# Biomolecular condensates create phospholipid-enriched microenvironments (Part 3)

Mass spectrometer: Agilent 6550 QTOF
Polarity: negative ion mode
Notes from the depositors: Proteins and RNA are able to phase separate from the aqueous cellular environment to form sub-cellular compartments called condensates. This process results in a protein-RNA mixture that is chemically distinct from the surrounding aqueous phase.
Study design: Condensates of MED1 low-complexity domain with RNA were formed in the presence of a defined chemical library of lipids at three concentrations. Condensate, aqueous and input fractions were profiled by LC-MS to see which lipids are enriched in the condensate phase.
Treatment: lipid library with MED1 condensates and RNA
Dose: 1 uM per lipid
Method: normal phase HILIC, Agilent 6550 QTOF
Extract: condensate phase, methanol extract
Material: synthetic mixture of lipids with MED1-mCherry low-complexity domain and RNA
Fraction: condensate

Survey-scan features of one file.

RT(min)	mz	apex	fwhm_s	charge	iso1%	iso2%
8.47	423.013	8.4e3	16	-	-	-
8.47	435.011	8.3e3	16	-	-	-
8.47	505.012	8.0e3	15	-	-	-
8.47	365.010	7.0e3	15	-	-	-
8.47	339.010	6.5e3	13	-	-	-
8.47	485.012	6.5e3	13	-	-	-
8.47	265.005	6.4e3	7	-	-	-
8.47	545.016	6.3e3	12	-	-	-
8.47	403.063	6.1e3	13	-	-	-
8.47	573.016	5.9e3	8	-	-	-
8.47	368.016	5.8e3	14	-	-	-
8.49	449.017	3.1e4	17	1	31	27
8.49	309.002	1.2e4	50	-	-	-
8.49	455.008	1.0e4	17	-	-	-
8.49	878.599	9.6e3	6	2	96	-
8.49	473.012	8.8e3	14	-	-	-
8.49	284.011	8.0e3	14	-	-	-
8.49	388.023	6.8e3	15	-	-	-
8.49	366.017	6.7e3	13	-	-	-
8.49	489.018	6.2e3	15	-	-	-
8.49	443.015	6.2e3	14	-	-	-
8.49	483.022	6.2e3	14	-	-	-
8.49	395.009	6.1e3	13	-	-	-
8.49	264.017	6.0e3	11	-	-	-
8.49	257.006	5.8e3	6	-	-	-
8.50	852.503	1.8e4	13	1	53	-
8.50	411.028	1.7e4	15	-	-	-
8.50	431.015	1.0e4	16	-	-	-
8.50	409.003	9.7e3	14	-	-	-
8.50	441.009	8.9e3	17	-	-	-
8.50	289.005	8.7e3	8	-	-	-
8.50	235.923	8.5e3	17	-	-	-
8.50	270.252	8.3e3	17	-	-	-
8.50	197.155	8.3e3	15	-	-	-
8.50	399.014	7.2e3	15	-	-	-
8.50	517.027	6.9e3	5	-	-	-
8.50	162.022	6.4e3	15	-	-	-
8.50	495.019	6.3e3	13	-	-	-
8.50	471.017	6.2e3	11	-	-	-
8.50	543.018	5.9e3	5	-	-	-
8.50	619.022	5.4e3	9	-	-	-
8.52	97.960	2.7e4	17	-	-	-
8.52	205.030	1.1e4	10	-	-	-
8.52	966.488	1.1e4	12	1	69	-
8.52	284.942	1.0e4	15	-	-	-
8.52	359.001	9.6e3	9	-	-	-
8.52	367.011	9.2e3	18	-	-	-
8.52	209.012	9.2e3	9	-	-	-
8.52	1026.485	8.8e3	10	-	-	-
8.52	355.013	8.7e3	14	-	-	-
8.52	226.005	7.8e3	16	-	-	-
8.52	555.016	7.2e3	13	-	-	-
8.52	350.014	7.0e3	15	-	-	-
8.52	128.997	6.8e3	13	-	-	-
8.52	439.018	6.2e3	6	-	-	-
8.52	457.015	6.1e3	13	-	-	-
8.52	187.065	5.9e3	8	-	-	-
8.52	153.024	5.8e3	13	-	-	-
8.52	430.023	5.5e3	6	-	-	-
8.54	327.033	1.7e4	58	-	-	-
8.54	197.020	1.2e4	16	-	-	-
8.54	210.997	9.3e3	10	-	-	-
8.54	158.939	8.4e3	16	-	-	-
8.54	138.020	7.8e3	16	-	-	-
8.54	73.029	7.7e3	15	-	-	-
8.54	149.046	7.6e3	4	-	-	-
8.54	193.036	7.3e3	7	-	-	-
8.54	493.012	6.7e3	15	-	-	-
8.54	459.010	6.5e3	7	-	-	-
8.54	425.016	6.4e3	11	-	-	-
8.54	429.017	6.3e3	13	-	-	-
8.54	129.019	6.1e3	9	-	-	-
8.54	306.010	5.6e3	11	-	-	-
8.54	458.017	5.3e3	8	-	-	-
8.55	254.912	3.7e4	17	-	-	-
8.55	196.977	2.6e4	11	-	-	-
8.55	266.931	2.0e4	17	-	-	-
8.55	330.893	1.5e4	13	-	-	-
8.55	227.165	1.1e4	8	-	-	-
8.55	298.024	8.6e3	16	-	-	-
8.55	508.043	7.5e3	16	-	-	-
8.55	113.926	7.2e3	14	-	-	-
8.55	332.021	7.0e3	10	-	-	-
8.55	242.221	6.7e3	11	-	-	-
8.55	41.998	6.5e3	11	-	-	-
8.55	397.011	6.3e3	11	-	-	-
8.57	173.081	2.6e4	23	-	-	-
8.57	330.028	1.4e4	12	-	-	-
8.57	433.016	1.2e4	17	-	-	-
8.57	231.009	1.1e4	9	-	-	-
8.57	216.910	1.0e4	11	-	-	-
8.57	304.024	9.1e3	15	-	-	-
8.57	241.008	8.8e3	14	-	-	-
8.57	61.018	7.8e3	15	-	-	-
8.57	531.005	7.7e3	13	-	-	-
8.57	459.005	7.6e3	13	-	-	-
8.57	252.132	7.4e3	14	-	-	-
8.57	395.244	7.3e3	14	-	-	-
8.57	268.999	7.3e3	13	-	-	-
8.57	427.005	6.7e3	13	-	-	-
8.57	463.017	6.2e3	14	-	-	-
8.57	521.015	6.1e3	8	-	-	-
8.57	101.002	6.0e3	8	-	-	-
8.57	237.147	5.7e3	8	-	-	-
8.59	253.915	2.7e4	17	-	-	-
8.59	323.020	2.1e4	18	2	32	-
8.59	215.013	1.7e4	18	-	-	-
8.59	374.897	1.1e4	16	-	-	-
8.59	348.903	1.1e4	13	-	-	-
8.59	317.022	9.5e3	28	-	-	-
8.59	304.021	9.4e3	8	-	-	-
8.59	170.012	8.0e3	14	-	-	-
8.59	336.861	8.0e3	7	-	-	-
8.59	337.206	7.8e3	15	-	-	-
8.59	287.007	7.4e3	8	-	-	-
8.59	194.089	7.0e3	12	-	-	-
8.59	296.922	6.9e3	11	-	-	-
8.59	339.015	6.7e3	11	-	-	-
8.59	299.011	6.5e3	11	-	-	-
8.59	407.144	6.4e3	11	-	-	-
8.59	178.963	6.3e3	10	-	-	-
8.59	519.018	6.2e3	12	-	-	-
8.59	218.946	5.7e3	9	-	-	-
8.60	331.039	2.4e4	8	-	-	-
8.60	334.863	2.1e4	15	-	-	-
8.60	156.928	1.6e4	16	-	-	-
8.60	326.994	1.4e4	42	-	-	-
8.60	189.050	1.0e4	11	-	-	-
8.60	311.295	9.6e3	18	-	-	-
8.60	196.886	9.1e3	8	-	-	-
8.60	201.113	8.1e3	15	-	-	-
8.60	236.998	7.6e3	12	-	-	-
8.60	139.999	7.0e3	13	-	-	-
8.60	406.159	6.6e3	15	-	-	-
8.60	318.015	5.9e3	13	-	-	-
8.60	445.012	5.7e3	13	-	-	-
8.62	274.896	1.4e4	16	-	-	-
8.62	303.000	1.2e4	22	-	-	-
8.62	196.904	9.5e3	16	-	-	-
8.62	182.013	9.5e3	16	-	-	-
8.62	358.054	8.3e3	16	-	-	-
8.62	306.908	8.3e3	15	-	-	-
8.62	352.861	7.3e3	7	-	-	-
8.62	499.017	7.1e3	14	-	-	-
8.62	209.155	7.1e3	13	-	-	-
8.62	186.085	6.8e3	15	-	-	-
8.62	339.326	5.9e3	8	-	-	-
8.64	351.036	1.2e4	11	-	-	-
8.64	367.213	6.5e3	14	-	-	-
8.64	115.041	6.3e3	14	-	-	-
8.64	324.918	6.2e3	7	-	-	-
8.64	267.125	5.8e3	6	-	-	-
8.65	353.003	1.1e4	15	-	-	-
8.65	375.017	7.9e3	4	-	-	-
8.65	437.015	6.8e3	15	-	-	-
8.65	371.868	6.6e3	7	-	-	-
8.65	348.016	6.5e3	15	-	-	-
8.65	215.129	5.9e3	6	-	-	-
8.67	420.003	3.6e4	7	1	29	-
8.67	180.991	1.2e4	65	-	-	-
8.67	419.033	1.1e4	9	-	-	-
8.67	34.968	7.3e3	5	-	-	-
8.69	276.046	2.6e4	14	-	-	-
8.69	800.399	1.1e4	9	-	-	-
8.69	934.502	1.1e4	6	-	-	-
8.70	284.046	1.8e4	10	-	-	-
8.70	740.378	1.7e4	10	-	-	-
8.70	275.088	1.3e4	15	-	-	-
8.70	302.995	1.2e4	7	-	-	-
8.72	525.142	1.9e4	6	-	-	-
8.72	708.481	1.1e4	9	-	-	-
8.72	135.971	9.3e3	21	-	-	-
8.73	854.361	3.9e4	21	-	-	-
8.73	243.087	2.8e4	9	-	-	-
8.73	174.088	2.5e4	23	-	-	-
8.73	914.375	2.1e4	22	1	51	-
8.73	130.994	1.9e4	72	-	-	-
8.73	854.408	1.7e4	20	-	-	-
8.73	100.005	1.4e4	67	-	-	-
8.73	147.030	1.2e4	11	-	-	-
8.73	912.520	1.1e4	19	-	-	-
8.73	244.057	1.0e4	16	-	-	-
8.73	127.002	1.0e4	49	-	-	-
8.73	905.486	9.4e3	6	-	-	-
8.73	980.019	9.2e3	49	-	-	-
8.73	218.991	9.0e3	49	-	-	-
8.75	131.945	1.3e4	42	-	-	-
8.75	142.996	1.3e4	66	-	-	-
8.75	92.996	1.0e4	50	-	-	-
8.77	194.990	2.3e4	76	-	-	-
8.77	883.504	2.0e4	10	1	50	-
8.77	182.992	1.8e4	8	-	-	-
8.77	794.396	1.7e4	13	1	50	-
8.78	169.017	3.9e4	137	-	-	-
8.78	297.279	2.0e4	72	-	-	-
8.78	1062.686	1.8e4	9	2	130	-
8.78	221.073	1.2e4	16	-	-	-
8.78	655.420	1.1e4	30	-	-	-
8.78	325.311	1.0e4	50	-	-	-
8.78	1373.904	9.2e3	6	-	-	-
8.78	242.221	8.7e3	29	-	-	-
8.80	129.056	3.1e4	36	-	-	-
8.80	253.144	2.7e4	38	-	-	-
8.80	213.186	2.6e4	71	-	-	-
8.80	275.165	2.3e4	69	-	-	-
8.80	762.453	2.3e4	16	1	43	-
8.80	44.997	2.1e4	78	-	-	-
8.80	1077.193	1.8e4	12	2	108	-
8.80	656.410	1.6e4	17	-	-	-
8.80	247.170	1.5e4	49	-	-	-
8.80	194.089	1.0e4	27	-	-	-
8.80	243.062	8.2e3	8	-	-	-
8.80	215.092	6.9e3	7	-	-	-
8.82	159.067	3.7e4	22	-	-	-
8.82	211.134	3.2e4	76	-	-	-
8.82	269.139	2.6e4	62	-	-	-
8.82	153.056	2.3e4	25	-	-	-
8.82	365.236	2.3e4	21	-	-	-
8.82	236.141	2.1e4	70	-	-	-
8.82	129.092	2.0e4	68	-	-	-
8.82	157.088	1.5e4	42	-	-	-
8.82	227.164	1.4e4	6	-	-	-
8.82	231.175	1.4e4	44	-	-	-
8.82	119.035	1.3e4	68	-	-	-
8.82	213.150	1.3e4	51	-	-	-
8.82	199.098	1.3e4	29	-	-	-
8.82	265.108	1.1e4	36	-	-	-
8.82	367.213	1.1e4	29	-	-	-
8.82	201.113	1.0e4	29	-	-	-
8.82	281.069	9.9e3	5	-	-	-
8.82	115.040	9.7e3	11	-	-	-
8.82	267.233	9.6e3	26	-	-	-
8.82	667.437	9.4e3	9	-	-	-
8.82	229.144	8.5e3	6	-	-	-
8.82	1388.914	7.3e3	4	-	-	-
8.82	236.104	7.1e3	12	-	-	-
8.82	691.397	6.9e3	6	-	-	-
8.83	143.108	3.0e4	74	-	-	-
8.83	227.130	2.0e4	34	-	-	-
8.83	160.063	1.9e4	9	-	-	-
8.83	143.074	1.9e4	38	-	-	-
8.83	219.101	1.7e4	21	-	-	-
8.83	195.139	1.7e4	17	-	-	-
8.83	250.146	1.6e4	65	-	-	-
8.83	393.267	1.6e4	22	-	-	-
8.83	121.030	1.5e4	40	-	-	-
8.83	308.188	1.4e4	67	-	-	-
8.83	205.160	1.3e4	50	-	-	-
8.83	279.195	1.3e4	49	-	-	-
8.83	311.295	1.2e4	29	-	-	-
8.83	281.248	1.1e4	51	-	-	-
8.83	201.077	1.0e4	15	-	-	-
8.83	209.154	9.3e3	16	-	-	-
8.83	395.244	8.3e3	8	-	-	-
8.83	181.087	8.2e3	22	-	-	-
8.83	154.062	7.1e3	5	-	-	-
8.83	265.179	6.7e3	5	-	-	-
8.85	171.102	3.3e4	33	-	-	-
8.85	352.216	3.2e4	81	-	-	-
8.85	185.155	2.3e4	71	-	-	-
8.85	101.061	1.9e4	37	-	-	-
8.85	199.134	1.8e4	35	-	-	-
8.85	295.158	1.6e4	39	-	-	-
8.85	606.413	1.5e4	16	-	-	-
8.85	225.146	1.4e4	42	-	-	-
8.85	251.094	1.3e4	37	-	-	-
8.85	115.077	1.3e4	52	-	-	-
8.85	103.004	1.1e4	50	-	-	-
8.85	197.155	1.1e4	29	-	-	-
8.85	795.419	1.0e4	13	-	-	-
8.85	269.212	1.0e4	8	-	-	-
8.85	195.066	1.0e4	14	-	-	-
8.85	297.165	8.7e3	7	-	-	-
8.85	141.092	8.3e3	13	-	-	-
8.85	206.157	7.5e3	13	-	-	-
8.85	419.026	7.1e3	4	-	-	-
8.85	339.326	6.8e3	6	-	-	-
8.85	253.110	6.8e3	4	-	-	-
8.85	403.175	6.1e3	6	-	-	-
8.87	666.434	2.5e4	15	-	-	-
8.87	227.039	2.4e4	38	-	-	-
8.87	353.212	1.7e4	18	-	-	-
8.87	281.102	1.6e4	65	-	-	-
8.87	337.205	1.4e4	30	-	-	-
8.87	329.153	1.1e4	12	-	-	-
8.87	191.999	1.0e4	9	-	-	-
8.87	267.125	1.0e4	28	-	-	-
8.87	257.139	9.8e3	48	-	-	-
8.87	356.172	9.3e3	5	-	-	-
8.87	215.128	9.2e3	9	-	-	-
8.87	407.157	9.0e3	10	-	-	-
8.87	297.244	8.0e3	28	-	-	-
8.87	179.072	7.3e3	17	-	-	-
8.87	197.082	6.8e3	4	-	-	-
8.88	304.115	3.0e4	18	-	-	-
8.88	345.147	1.9e4	16	-	-	-
8.88	794.938	1.0e4	11	-	-	-
8.88	855.410	8.4e3	9	-	-	-
8.88	255.124	7.5e3	8	-	-	-
8.88	182.014	7.3e3	7	-	-	-
8.88	347.143	6.7e3	7	-	-	-
8.90	242.988	2.1e4	74	-	-	-
8.90	208.935	2.0e4	18	-	-	-
8.90	204.067	1.8e4	11	-	-	-
8.90	182.989	1.8e4	71	-	-	-
8.90	161.045	1.5e4	10	-	-	-
8.90	156.029	1.3e4	18	-	-	-
8.90	210.932	1.1e4	14	-	-	-
8.90	222.951	9.9e3	7	-	-	-
8.90	169.060	8.3e3	5	-	-	-
8.90	126.093	7.5e3	15	-	-	-
8.90	353.341	6.5e3	9	-	-	-
8.92	932.338	3.0e4	20	1	60	36
8.92	797.431	2.8e4	7	2	74	-
8.92	855.364	1.9e4	21	1	54	-
8.92	226.994	1.5e4	69	-	-	-
8.92	259.004	1.2e4	67	-	-	-
8.92	1108.148	1.0e4	4	2	111	-
8.92	273.079	1.0e4	6	-	-	-
8.92	305.012	9.3e3	11	-	-	-
8.93	173.048	1.6e4	9	-	-	-
8.93	196.033	1.1e4	8	-	-	-
8.93	294.984	1.0e4	39	-	-	-
8.93	204.017	1.0e4	13	-	-	-
8.93	1035.995	1.0e4	49	-	-	-
8.93	187.999	9.4e3	6	-	-	-
8.93	934.501	9.2e3	7	-	-	-
8.93	230.067	8.5e3	4	-	-	-
8.93	206.016	8.2e3	27	-	-	-
8.93	276.035	7.9e3	13	-	-	-
8.93	329.022	7.7e3	9	-	-	-
8.93	113.926	7.3e3	12	-	-	-
8.93	290.013	6.9e3	7	-	-	-
8.93	491.012	5.9e3	11	-	-	-
8.95	488.712	3.5e4	8	2	44	-
8.95	118.993	2.3e4	81	-	-	-
8.95	974.432	1.9e4	7	1	56	67
8.95	117.928	1.5e4	57	-	-	-
8.95	302.996	1.3e4	10	-	-	-
8.95	339.196	1.3e4	56	-	-	-
8.95	321.002	9.2e3	23	-	-	-
8.95	574.695	9.1e3	5	-	-	-
8.95	334.021	9.0e3	9	-	-	-
8.95	212.984	8.5e3	12	-	-	-
8.95	237.002	8.3e3	12	-	-	-
8.95	242.112	7.6e3	16	-	-	-
8.95	241.006	7.3e3	14	-	-	-
8.95	284.013	7.1e3	13	-	-	-
8.95	197.020	7.0e3	11	-	-	-
8.95	162.023	7.0e3	18	-	-	-
8.95	230.011	6.8e3	7	-	-	-
8.95	416.023	6.0e3	11	-	-	-
8.95	213.012	5.9e3	9	-	-	-
8.97	176.998	1.7e4	35	-	-	-
8.97	182.995	1.6e4	17	-	-	-
8.97	996.414	1.5e4	7	-	-	-
8.97	210.006	1.5e4	16	-	-	-
8.97	301.028	1.3e4	9	-	-	-
8.97	135.971	1.2e4	25	-	-	-
8.97	573.695	1.1e4	6	-	-	-
8.97	998.413	9.7e3	5	-	-	-
8.97	170.012	9.4e3	27	-	-	-
8.97	978.431	9.4e3	4	-	-	-
8.97	101.934	8.1e3	13	-	-	-
8.97	328.020	6.6e3	20	-	-	-
8.98	188.982	3.1e4	181	-	-	-
8.98	374.982	2.8e4	8	-	-	-
8.98	118.051	2.4e4	10	-	-	-
8.98	266.931	2.0e4	20	-	-	-
8.98	358.003	2.0e4	7	-	-	-
8.98	244.989	1.9e4	71	-	-	-
8.98	323.071	9.3e3	14	-	-	-
8.98	231.002	8.3e3	25	-	-	-
8.98	299.011	7.5e3	15	-	-	-
8.98	371.868	7.3e3	11	-	-	-
8.98	221.021	6.2e3	12	-	-	-
9.00	185.057	2.8e4	17	-	-	-
9.00	175.995	1.9e4	11	-	-	-
9.00	367.012	1.9e4	23	1	39	-
9.00	376.983	1.7e4	8	-	-	-
9.00	548.944	1.3e4	6	-	-	-
9.00	284.941	1.3e4	19	-	-	-
9.00	616.058	1.2e4	50	-	-	-
9.00	141.066	1.1e4	16	-	-	-
9.00	238.983	1.0e4	21	-	-	-
9.00	418.029	8.9e3	19	-	-	-
9.00	294.092	8.6e3	26	-	-	-
9.00	550.943	8.3e3	4	-	-	-
9.00	298.027	7.7e3	24	-	-	-
9.00	991.422	7.6e3	6	-	-	-
9.00	114.934	7.2e3	11	-	-	-
9.00	481.020	6.2e3	7	-	-	-
9.00	457.018	5.9e3	10	-	-	-
9.02	249.976	1.6e4	19	-	-	-
9.02	359.002	1.5e4	11	-	-	-
9.02	343.019	1.0e4	15	-	-	-
9.02	177.994	9.5e3	5	-	-	-
9.02	191.008	8.9e3	11	-	-	-
9.02	441.008	8.2e3	26	-	-	-
9.02	401.025	7.5e3	17	-	-	-
